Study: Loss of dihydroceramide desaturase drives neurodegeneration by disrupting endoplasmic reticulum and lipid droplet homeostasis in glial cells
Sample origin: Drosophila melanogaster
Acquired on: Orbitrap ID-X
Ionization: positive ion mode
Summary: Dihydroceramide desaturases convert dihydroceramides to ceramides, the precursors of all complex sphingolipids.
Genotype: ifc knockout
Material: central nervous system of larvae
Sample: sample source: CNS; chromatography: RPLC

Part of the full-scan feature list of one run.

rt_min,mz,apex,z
17.07,964.481,4.1e4,-
17.08,1122.794,6.2e4,2
17.09,1487.078,1.1e5,-
17.09,816.574,7.0e4,-
17.09,1497.070,6.1e4,2
17.09,1133.784,6.1e4,-
17.09,873.495,5.4e4,-
17.09,793.570,4.9e4,-
17.09,656.400,4.7e4,-
17.09,658.510,4.1e4,-
17.09,790.597,4.0e4,-
17.09,1475.086,4.0e4,2
17.09,716.436,4.9e4,-
17.09,799.648,4.6e4,-
17.11,726.543,2.8e5,1
17.11,745.588,2.4e5,-
17.11,1136.302,1.3e5,-
17.11,1499.087,1.1e5,-
17.11,1146.290,8.2e4,-
17.11,745.505,6.8e4,-
17.11,1486.582,6.0e4,-
17.11,830.512,5.6e4,-
17.11,860.693,5.5e4,-
17.11,532.411,5.1e4,-
17.11,848.684,4.6e4,-
17.12,803.610,5.9e4,-
17.13,745.516,2.2e5,1
17.13,817.642,2.2e5,-
17.13,1499.590,1.7e5,-
17.13,1135.298,1.1e5,2
17.13,801.611,9.9e4,-
17.13,859.690,9.6e4,-
17.13,704.516,9.4e4,-
17.13,1488.599,8.8e4,1
17.13,1136.802,6.5e4,-
17.13,803.627,6.4e4,-
17.13,706.539,6.3e4,1
17.14,666.639,2.2e5,-
17.14,829.509,1.5e5,-
17.14,802.607,1.2e5,-
17.14,480.308,4.7e4,-
17.14,812.528,4.6e4,-
17.14,641.571,4.6e4,-
17.14,1492.111,2.4e5,1
17.14,783.512,1.6e5,1
17.14,531.408,1.2e5,-
17.14,763.527,1.1e5,2
17.14,1070.770,6.2e4,-
17.15,788.590,2.7e5,-
17.15,744.626,6.8e4,-
17.15,1226.791,3.9e4,-
17.16,828.506,2.8e5,-
17.16,920.517,2.0e5,1
17.16,1146.791,1.0e5,1
17.16,667.643,9.1e4,-
17.16,745.607,8.7e4,-
17.16,1024.618,4.4e4,-
17.16,637.468,3.9e4,-
17.16,850.488,1.4e5,1
17.16,845.496,7.0e4,1
17.16,696.650,6.9e4,1
17.16,1147.292,6.4e4,-
17.16,818.478,3.9e4,1
17.17,686.629,1.9e5,1
17.17,790.524,8.9e4,-
17.17,685.610,5.3e4,-
17.18,804.490,1.1e5,-
17.18,856.505,7.9e4,-
17.19,942.499,1.4e5,1
17.20,851.513,9.6e4,1
17.20,582.509,8.7e4,-
17.20,964.481,8.3e4,-
17.20,986.463,6.6e4,1
17.20,867.478,6.2e4,1
17.20,805.493,5.0e4,1
17.21,873.495,1.4e5,1
17.21,530.348,1.0e5,-
17.21,587.465,9.6e4,1
17.22,762.501,4.9e4,-
17.22,610.540,4.1e4,-
17.23,538.519,5.4e4,-
17.23,520.509,5.2e4,-
17.23,965.484,4.6e4,-
17.23,958.467,4.2e4,-
17.27,1494.084,1.0e5,1
17.27,752.547,1.6e5,-
17.27,766.513,8.6e4,-
17.27,840.510,5.3e4,-
17.27,801.647,4.0e4,-
17.28,587.540,2.5e5,1
17.28,1456.108,2.4e5,1
17.28,656.582,9.6e4,-
17.28,1480.095,6.0e4,1
17.28,1435.119,5.5e4,1
17.28,904.522,5.5e4,1
17.28,551.559,4.4e4,-
17.29,685.617,1.2e5,-
17.29,1419.125,7.6e4,1
17.29,926.504,9.7e4,1
17.29,766.505,5.3e4,-
